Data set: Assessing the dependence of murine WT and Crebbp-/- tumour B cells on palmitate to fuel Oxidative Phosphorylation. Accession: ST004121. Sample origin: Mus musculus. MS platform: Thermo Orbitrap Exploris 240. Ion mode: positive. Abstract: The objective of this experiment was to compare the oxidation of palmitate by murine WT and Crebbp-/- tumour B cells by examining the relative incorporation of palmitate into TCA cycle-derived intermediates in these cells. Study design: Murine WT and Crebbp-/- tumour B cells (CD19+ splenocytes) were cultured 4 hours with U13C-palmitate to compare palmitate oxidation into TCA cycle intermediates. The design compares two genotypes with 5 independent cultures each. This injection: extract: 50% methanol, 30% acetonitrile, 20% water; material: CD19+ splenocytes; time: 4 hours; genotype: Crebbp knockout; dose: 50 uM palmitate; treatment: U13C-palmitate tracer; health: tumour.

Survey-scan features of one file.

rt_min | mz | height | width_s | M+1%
7.83 | 855.640 | 7.2e4 | 12 | 138
7.83 | 492.238 | 7.0e4 | 12 | -
7.83 | 182.190 | 6.0e4 | 41 | -
7.83 | 328.202 | 5.2e4 | 6 | -
7.84 | 152.032 | 3.7e5 | 9 | -
7.84 | 113.090 | 1.8e5 | 70 | -
7.84 | 340.154 | 1.4e5 | 11 | -
7.84 | 439.211 | 7.0e4 | 52 | -
7.84 | 211.169 | 6.9e4 | 30 | -
7.84 | 198.112 | 6.4e4 | 28 | -
7.84 | 100.039 | 6.1e4 | 12 | -
7.84 | 369.020 | 6.0e4 | 9 | -
7.86 | 147.082 | 4.9e5 | 8 | -
7.86 | 855.940 | 1.9e5 | 3 | -
7.86 | 131.047 | 1.5e5 | 8 | -
7.86 | 463.146 | 1.5e5 | 6 | -
7.86 | 130.054 | 1.4e5 | 7 | -
7.86 | 447.169 | 1.4e5 | 6 | -
7.86 | 327.008 | 1.2e5 | 60 | -
7.86 | 251.103 | 6.4e4 | 12 | -
7.86 | 216.123 | 5.7e4 | 14 | -
7.87 | 147.073 | 9.8e5 | 10 | -
7.87 | 147.069 | 2.1e5 | 9 | -
7.87 | 146.093 | 2.1e5 | 8 | -
7.87 | 516.122 | 1.8e5 | 7 | -
7.87 | 146.118 | 1.2e5 | 5 | -
7.87 | 188.092 | 1.0e5 | 24 | -
7.87 | 399.120 | 7.7e4 | 11 | -
7.87 | 227.200 | 5.4e4 | 13 | -
7.89 | 317.077 | 1.7e5 | 7 | -
7.89 | 856.041 | 1.4e5 | 9 | -
7.89 | 323.094 | 1.1e5 | 7 | -
7.89 | 538.104 | 8.1e4 | 7 | -
7.89 | 433.153 | 6.6e4 | 6 | -
7.89 | 323.081 | 5.7e4 | 7 | -
7.89 | 302.139 | 5.3e4 | 6 | -
7.90 | 132.077 | 5.0e5 | 5 | -
7.90 | 147.083 | 2.4e5 | 11 | -
7.90 | 581.141 | 2.3e5 | 9 | 18
7.90 | 116.034 | 1.5e5 | 7 | -
7.90 | 301.099 | 1.2e5 | 8 | -
7.90 | 449.131 | 9.7e4 | 7 | -
7.90 | 471.113 | 7.1e4 | 6 | -
7.90 | 512.187 | 6.9e4 | 6 | -
7.90 | 172.097 | 6.1e4 | 39 | -
7.90 | 125.071 | 5.3e4 | 6 | -
7.92 | 184.073 | 7.1e5 | 9 | -
7.92 | 87.055 | 5.2e5 | 7 | -
7.92 | 349.067 | 1.3e5 | 9 | -
7.92 | 301.112 | 1.3e5 | 6 | -
7.92 | 695.134 | 1.0e5 | 7 | -
7.92 | 287.084 | 9.5e4 | 6 | -
7.92 | 366.118 | 9.2e4 | 10 | -
7.92 | 88.039 | 7.8e4 | 7 | -
7.92 | 448.030 | 7.8e4 | 5 | -
7.92 | 435.115 | 7.3e4 | 4 | -
7.92 | 226.995 | 6.6e4 | 10 | -
7.92 | 134.058 | 6.4e4 | 8 | -
7.92 | 494.139 | 5.7e4 | 7 | -
7.92 | 235.634 | 5.4e4 | 7 | -
7.93 | 161.107 | 7.8e5 | 43 | -
7.93 | 155.043 | 6.1e5 | 7 | -
7.93 | 370.052 | 5.7e5 | 10 | 12
7.93 | 344.149 | 4.4e5 | 7 | 13
7.93 | 177.025 | 3.7e5 | 9 | -
7.93 | 303.061 | 1.4e5 | 6 | -
7.93 | 212.035 | 1.1e5 | 11 | -
7.93 | 196.057 | 9.9e4 | 10 | -
7.93 | 528.165 | 9.1e4 | 8 | -
7.93 | 498.172 | 7.6e4 | 5 | -
7.93 | 514.149 | 7.0e4 | 5 | -
7.93 | 524.088 | 6.6e4 | 6 | -
7.93 | 174.112 | 5.4e4 | 22 | -
7.95 | 637.136 | 4.6e5 | 8 | 23
7.95 | 426.048 | 3.0e5 | 9 | 20
7.95 | 388.113 | 1.3e5 | 9 | -
7.96 | 90.055 | 8.0e5 | 4 | -
7.96 | 147.073 | 1.7e5 | 4 | -
7.96 | 366.131 | 6.0e4 | 6 | -
7.98 | 382.096 | 6.8e4 | 9 | -
8.00 | 686.099 | 2.0e5 | 14 | -
8.00 | 73.791 | 8.9e4 | 10 | -
8.00 | 855.740 | 8.9e4 | 6 | -
8.00 | 392.034 | 6.0e4 | 10 | -
8.01 | 148.060 | 1.1e6 | 7 | -
8.01 | 107.081 | 8.5e5 | 5 | -
8.01 | 147.092 | 3.2e5 | 188 | -
8.01 | 875.205 | 9.1e4 | 12 | -
8.01 | 291.069 | 7.8e4 | 10 | -
8.03 | 301.143 | 1.4e5 | 9 | -
8.03 | 346.038 | 9.2e4 | 6 | -
8.03 | 128.071 | 8.3e4 | 14 | -
8.03 | 677.137 | 6.5e4 | 8 | -
8.03 | 752.249 | 6.4e4 | 8 | -
8.03 | 275.091 | 6.2e4 | 13 | -
8.03 | 724.084 | 6.0e4 | 5 | -
8.04 | 486.281 | 2.3e5 | 9 | 23
8.04 | 655.155 | 1.3e5 | 10 | -
8.04 | 212.137 | 1.1e5 | 25 | -
8.04 | 425.363 | 6.4e4 | 14 | -
8.04 | 226.107 | 6.2e4 | 36 | -
8.04 | 312.093 | 5.9e4 | 6 | -
8.04 | 330.060 | 5.7e4 | 4 | -
8.04 | 308.197 | 5.2e4 | 26 | -
8.06 | 152.074 | 3.3e5 | 4 | -
8.06 | 108.084 | 3.2e5 | 9 | -
8.06 | 332.562 | 2.8e5 | 13 | -
8.06 | 192.138 | 2.5e5 | 92 | -
8.06 | 89.070 | 1.6e5 | 8 | -
8.06 | 323.145 | 7.3e4 | 11 | -
8.06 | 855.641 | 7.3e4 | 14 | -
8.06 | 469.071 | 7.1e4 | 15 | -
8.06 | 366.211 | 6.7e4 | 31 | -
8.06 | 157.097 | 6.3e4 | 19 | -
8.06 | 297.148 | 5.9e4 | 7 | -
8.06 | 229.118 | 5.6e4 | 8 | -
8.06 | 314.179 | 5.5e4 | 38 | -
8.06 | 90.074 | 5.3e4 | 6 | -
8.07 | 615.175 | 3.6e5 | 8 | 29
8.07 | 312.105 | 2.8e5 | 9 | -
8.07 | 318.169 | 1.6e5 | 8 | -
8.07 | 326.108 | 1.0e5 | 8 | -
8.07 | 524.196 | 9.3e4 | 12 | -
8.07 | 348.090 | 6.5e4 | 9 | -
8.07 | 557.126 | 6.5e4 | 6 | -
8.07 | 77.023 | 5.8e4 | 8 | -
8.07 | 202.107 | 5.4e4 | 15 | -
8.09 | 313.108 | 6.9e5 | 10 | -
8.09 | 311.101 | 3.2e5 | 10 | -
8.09 | 637.157 | 2.8e5 | 6 | -
8.09 | 144.982 | 1.9e5 | 26 | -
8.09 | 306.076 | 1.7e5 | 14 | -
8.09 | 309.089 | 1.6e5 | 10 | -
8.09 | 179.048 | 1.2e5 | 9 | -
8.09 | 541.148 | 1.1e5 | 20 | -
8.09 | 335.090 | 1.1e5 | 11 | -
8.09 | 563.143 | 9.2e4 | 11 | -
8.09 | 177.033 | 7.7e4 | 15 | -
8.09 | 319.172 | 7.2e4 | 6 | -
8.09 | 87.055 | 6.8e4 | 12 | -
8.09 | 333.083 | 6.3e4 | 12 | -
8.09 | 76.021 | 6.0e4 | 9 | -
8.09 | 233.059 | 5.4e4 | 9 | -
8.10 | 541.161 | 6.2e5 | 12 | 25
8.10 | 352.055 | 2.2e5 | 12 | -
8.10 | 346.047 | 1.8e5 | 11 | -
8.10 | 212.082 | 1.2e5 | 7 | -
8.10 | 491.157 | 7.6e4 | 6 | -
8.10 | 386.069 | 6.8e4 | 8 | -
8.10 | 659.139 | 5.3e4 | 6 | -
8.10 | 334.087 | 5.2e4 | 7 | -
8.12 | 132.057 | 5.6e5 | 4 | -
8.12 | 493.092 | 1.1e5 | 12 | -
8.12 | 212.110 | 9.6e4 | 10 | -
8.12 | 345.084 | 8.1e4 | 16 | -
8.12 | 406.222 | 6.6e4 | 16 | -
8.12 | 131.118 | 6.2e4 | 10 | -
8.13 | 768.123 | 1.5e5 | 6 | -
8.13 | 101.060 | 9.0e4 | 8 | -
8.13 | 477.114 | 7.9e4 | 9 | -
8.13 | 265.118 | 6.8e4 | 44 | -
8.13 | 526.432 | 6.1e4 | 9 | -
8.13 | 534.190 | 5.2e4 | 5 | -
8.15 | 329.174 | 1.4e5 | 8 | -
8.15 | 579.278 | 6.1e4 | 13 | -
8.15 | 229.199 | 5.4e4 | 16 | -
8.15 | 237.185 | 5.3e4 | 10 | -
8.15 | 126.137 | 5.3e4 | 9 | -
8.16 | 212.102 | 8.5e5 | 30 | -
8.16 | 214.102 | 2.2e5 | 17 | -
8.16 | 212.106 | 2.2e5 | 14 | -
8.16 | 361.183 | 1.2e5 | 7 | -
8.16 | 212.051 | 1.2e5 | 10 | -
8.16 | 132.077 | 7.6e4 | 5 | -
8.16 | 261.160 | 7.4e4 | 34 | -
8.16 | 419.316 | 7.0e4 | 20 | -
8.16 | 337.074 | 6.7e4 | 9 | -
8.16 | 339.065 | 6.3e4 | 6 | -
8.16 | 403.112 | 6.0e4 | 11 | -
8.16 | 211.057 | 5.6e4 | 6 | -
8.16 | 350.327 | 5.5e4 | 30 | -
8.16 | 76.076 | 5.2e4 | 9 | -
8.16 | 262.144 | 5.2e4 | 8 | -
8.18 | 214.099 | 9.0e5 | 51 | -
8.18 | 213.095 | 9.0e5 | 21 | -
8.18 | 148.057 | 3.2e5 | 5 | -
8.18 | 123.055 | 1.9e5 | 38 | -
8.18 | 226.038 | 1.4e5 | 8 | -
8.18 | 587.249 | 1.1e5 | 16 | 66
8.18 | 290.072 | 8.8e4 | 9 | -
8.18 | 168.044 | 7.8e4 | 5 | -
8.18 | 336.071 | 7.1e4 | 8 | -
8.18 | 318.086 | 6.9e4 | 8 | -
8.18 | 458.250 | 6.9e4 | 5 | -
8.18 | 199.169 | 6.8e4 | 26 | -
8.18 | 340.081 | 6.5e4 | 16 | -
8.18 | 211.169 | 6.1e4 | 9 | -
8.18 | 338.342 | 5.9e4 | 16 | -
8.18 | 383.205 | 5.7e4 | 9 | -
8.18 | 466.143 | 5.7e4 | 6 | -
8.18 | 97.040 | 5.2e4 | 15 | -
8.18 | 148.036 | 5.1e4 | 6 | -
8.20 | 104.062 | 4.9e5 | 9 | -
8.20 | 85.048 | 3.4e5 | 10 | -
8.20 | 105.065 | 2.6e5 | 8 | -
8.20 | 192.024 | 2.4e5 | 11 | -
8.20 | 170.042 | 2.1e5 | 8 | -
8.20 | 149.058 | 1.9e5 | 7 | -
8.20 | 319.090 | 1.6e5 | 9 | -
8.20 | 332.080 | 1.3e5 | 15 | -
8.20 | 88.058 | 1.2e5 | 10 | -
8.20 | 484.127 | 1.1e5 | 6 | -
8.20 | 88.039 | 1.1e5 | 6 | -
8.20 | 182.085 | 9.1e4 | 7 | -
8.20 | 483.124 | 8.7e4 | 8 | -
8.20 | 339.078 | 7.7e4 | 6 | -
8.20 | 319.102 | 7.4e4 | 5 | -
8.20 | 193.095 | 6.6e4 | 14 | -
8.20 | 299.127 | 6.3e4 | 5 | -
8.20 | 208.133 | 6.2e4 | 18 | -
8.20 | 856.042 | 5.5e4 | 11 | -
8.21 | 76.039 | 9.5e5 | 8 | -
8.21 | 131.053 | 8.2e5 | 10 | -
8.21 | 361.155 | 5.7e5 | 10 | -
8.21 | 87.055 | 2.8e5 | 7 | -
8.21 | 280.121 | 2.0e5 | 25 | -
8.21 | 333.061 | 1.6e5 | 10 | -
8.21 | 317.083 | 1.5e5 | 9 | -
8.21 | 295.114 | 1.2e5 | 5 | -
8.21 | 480.114 | 1.0e5 | 7 | -
8.21 | 297.120 | 9.7e4 | 8 | -
8.21 | 615.262 | 9.3e4 | 8 | -
8.21 | 321.097 | 9.0e4 | 8 | -
8.21 | 149.060 | 8.2e4 | 10 | -
8.21 | 158.081 | 7.4e4 | 13 | -
8.21 | 421.201 | 6.5e4 | 10 | -
8.21 | 341.084 | 6.1e4 | 6 | -
8.21 | 133.079 | 5.8e4 | 22 | -
8.21 | 227.114 | 5.6e4 | 8 | -
8.23 | 86.051 | 6.0e5 | 8 | -
8.23 | 134.063 | 4.4e5 | 9 | -
8.23 | 103.058 | 3.7e5 | 8 | -
8.23 | 213.092 | 3.0e5 | 52 | -
8.23 | 362.159 | 3.0e5 | 9 | -
8.23 | 363.162 | 2.3e5 | 9 | 37
8.23 | 178.123 | 2.1e5 | 40 | -
8.23 | 135.067 | 2.0e5 | 8 | -
8.23 | 482.121 | 1.3e5 | 8 | -
8.23 | 335.067 | 1.2e5 | 9 | -
8.23 | 530.271 | 1.1e5 | 6 | -
8.23 | 106.069 | 9.1e4 | 10 | -
8.23 | 485.131 | 7.5e4 | 7 | -
8.23 | 172.049 | 7.4e4 | 8 | -
8.23 | 315.123 | 7.0e4 | 26 | -
8.24 | 148.064 | 2.8e5 | 8 | -
8.24 | 425.179 | 2.2e5 | 13 | -
8.24 | 216.063 | 1.3e5 | 6 | -
8.24 | 215.103 | 1.1e5 | 16 | -
8.24 | 855.841 | 1.1e5 | 15 | -
8.24 | 241.216 | 7.3e4 | 36 | -
8.24 | 298.097 | 7.1e4 | 26 | -
8.24 | 427.152 | 7.0e4 | 6 | -
8.24 | 263.146 | 6.9e4 | 13 | -
8.24 | 481.117 | 6.3e4 | 5 | -
8.24 | 388.342 | 5.1e4 | 24 | -
8.26 | 250.051 | 9.5e5 | 15 | -
8.26 | 150.069 | 2.5e5 | 6 | -
8.26 | 309.129 | 1.1e5 | 6 | -
8.26 | 92.071 | 1.0e5 | 6 | -
8.26 | 320.093 | 8.4e4 | 11 | -
8.26 | 289.140 | 6.6e4 | 23 | -
8.26 | 175.133 | 6.1e4 | 11 | -
8.27 | 446.168 | 1.6e5 | 6 | -
8.27 | 355.115 | 1.2e5 | 5 | -
8.27 | 227.034 | 1.1e5 | 14 | -
8.27 | 461.139 | 9.6e4 | 9 | -
8.27 | 249.108 | 7.4e4 | 6 | -
8.29 | 353.109 | 2.6e5 | 6 | 27
8.29 | 118.061 | 2.2e5 | 9 | -
8.29 | 600.284 | 8.8e4 | 17 | -
8.29 | 495.120 | 7.6e4 | 4 | -
8.30 | 513.139 | 1.9e5 | 14 | -
8.30 | 375.091 | 1.1e5 | 4 | -
8.30 | 369.073 | 9.6e4 | 4 | -
8.30 | 279.159 | 6.5e4 | 6 | -
8.32 | 491.157 | 3.1e5 | 12 | 31
8.32 | 656.253 | 2.0e5 | 7 | -
8.32 | 133.061 | 8.1e4 | 20 | -
8.33 | 417.143 | 1.0e6 | 13 | 14
8.33 | 294.580 | 3.8e5 | 8 | -
8.33 | 638.195 | 3.5e5 | 6 | -
8.33 | 531.137 | 3.3e5 | 10 | -
8.33 | 368.137 | 3.2e5 | 7 | -
8.33 | 425.045 | 2.6e5 | 12 | -
8.33 | 378.626 | 2.2e5 | 6 | -
8.33 | 600.209 | 2.0e5 | 6 | -
8.33 | 403.133 | 2.0e5 | 10 | -
8.33 | 628.231 | 1.7e5 | 5 | -
8.33 | 413.120 | 1.6e5 | 9 | -
8.33 | 429.103 | 1.5e5 | 9 | -
8.33 | 394.190 | 1.1e5 | 28 | -
8.33 | 433.116 | 9.7e4 | 12 | -
8.33 | 389.616 | 8.5e4 | 6 | -
8.35 | 397.157 | 1.0e6 | 12 | 14
8.35 | 606.250 | 9.1e5 | 9 | 30
8.35 | 397.166 | 4.5e5 | 13 | -
8.35 | 86.097 | 3.0e5 | 8 | -
8.35 | 592.162 | 3.0e5 | 5 | -
8.35 | 91.785 | 2.2e5 | 7 | -
8.35 | 323.175 | 2.2e5 | 6 | -
8.35 | 286.591 | 1.6e5 | 8 | -
8.35 | 196.080 | 1.4e5 | 19 | -
8.35 | 91.784 | 1.2e5 | 8 | -
8.35 | 265.080 | 1.2e5 | 6 | -
8.35 | 308.579 | 1.1e5 | 7 | -
8.35 | 370.234 | 1.1e5 | 72 | -
8.35 | 281.058 | 1.1e5 | 11 | -
8.35 | 117.102 | 1.0e5 | 9 | -
8.35 | 98.790 | 9.9e4 | 9 | -
8.35 | 327.572 | 9.0e4 | 7 | -
8.35 | 447.692 | 8.6e4 | 6 | -
8.36 | 125.000 | 4.8e5 | 7 | -
8.36 | 572.188 | 3.4e5 | 5 | -
8.36 | 98.985 | 3.2e5 | 6 | -
8.36 | 477.646 | 2.3e5 | 7 | -
8.36 | 392.135 | 2.1e5 | 7 | -
8.36 | 307.576 | 1.8e5 | 8 | -
8.36 | 336.577 | 1.3e5 | 10 | -
8.36 | 380.174 | 1.2e5 | 24 | -
8.36 | 168.096 | 9.1e4 | 21 | -
8.36 | 228.037 | 8.1e4 | 6 | -
8.38 | 184.039 | 8.0e5 | 9 | -
8.38 | 184.082 | 6.8e5 | 9 | -
8.38 | 386.113 | 4.4e5 | 6 | 27
8.38 | 184.109 | 4.2e5 | 7 | -
8.38 | 377.151 | 3.6e5 | 11 | -
8.38 | 390.103 | 2.1e5 | 6 | -
8.38 | 339.108 | 2.0e5 | 8 | -
8.38 | 449.088 | 1.8e5 | 13 | -
8.38 | 469.657 | 1.6e5 | 6 | -
8.38 | 264.055 | 1.4e5 | 16 | -
8.38 | 403.634 | 1.2e5 | 6 | -
8.38 | 224.128 | 1.1e5 | 44 | -
8.38 | 430.107 | 1.0e5 | 5 | -
8.39 | 184.080 | 1.0e6 | 11 | -
8.39 | 184.063 | 5.0e5 | 6 | -
8.39 | 297.588 | 4.4e5 | 10 | 25
8.39 | 263.050 | 4.1e5 | 15 | -
8.39 | 378.124 | 3.7e5 | 7 | -
8.39 | 367.152 | 3.3e5 | 7 | -
8.39 | 187.081 | 2.5e5 | 8 | -
8.39 | 226.993 | 1.7e5 | 11 | -
8.39 | 308.591 | 1.5e5 | 9 | -
8.39 | 270.148 | 1.4e5 | 13 | -
8.39 | 300.602 | 1.2e5 | 10 | -
8.39 | 359.562 | 1.2e5 | 9 | -
8.41 | 473.139 | 1.0e6 | 15 | 14
8.41 | 400.124 | 1.9e5 | 9 | -
8.41 | 455.128 | 1.4e5 | 13 | -
8.41 | 372.090 | 1.3e5 | 6 | -
8.41 | 366.024 | 1.1e5 | 13 | -
8.41 | 487.073 | 1.1e5 | 6 | -
8.41 | 108.081 | 1.0e5 | 17 | -
8.41 | 172.133 | 9.6e4 | 65 | -
8.41 | 102.091 | 6.1e4 | 10 | -
8.42 | 222.029 | 3.4e5 | 15 | -
8.42 | 339.093 | 2.8e5 | 7 | 21
8.42 | 355.058 | 1.3e5 | 8 | -
8.42 | 505.084 | 1.2e5 | 5 | -
8.42 | 329.005 | 1.1e5 | 254 | -
8.42 | 98.791 | 7.9e4 | 6 | -
8.42 | 383.080 | 7.5e4 | 15 | -
8.42 | 162.076 | 6.8e4 | 26 | -
8.42 | 428.179 | 6.6e4 | 8 | -
8.44 | 311.599 | 2.6e5 | 6 | -
8.44 | 74.024 | 2.0e5 | 7 | -
8.44 | 339.080 | 1.1e5 | 9 | -
8.44 | 538.162 | 7.7e4 | 7 | -
8.44 | 491.105 | 6.9e4 | 5 | -
8.44 | 91.050 | 6.6e4 | 6 | -
8.44 | 280.557 | 6.4e4 | 6 | -
8.44 | 283.227 | 5.7e4 | 13 | -
8.46 | 88.039 | 6.2e5 | 9 | -
8.46 | 175.123 | 4.4e5 | 55 | -
8.46 | 138.058 | 4.4e5 | 6 | -
8.46 | 361.075 | 2.1e5 | 11 | -
8.46 | 89.043 | 2.0e5 | 9 | -
8.46 | 307.036 | 1.4e5 | 6 | -
8.46 | 551.116 | 1.1e5 | 6 | -
8.46 | 363.082 | 1.0e5 | 6 | -
8.46 | 587.750 | 1.0e5 | 8 | -
8.46 | 474.125 | 7.9e4 | 7 | -
8.46 | 359.148 | 6.4e4 | 7 | -
8.46 | 612.182 | 6.3e4 | 31 | -
8.46 | 322.602 | 6.2e4 | 8 | -
8.46 | 106.086 | 5.6e4 | 36 | -
8.47 | 340.028 | 4.5e5 | 8 | -
8.47 | 284.033 | 4.0e5 | 12 | -
8.47 | 116.034 | 3.2e5 | 9 | -
8.47 | 90.046 | 2.2e5 | 8 | -
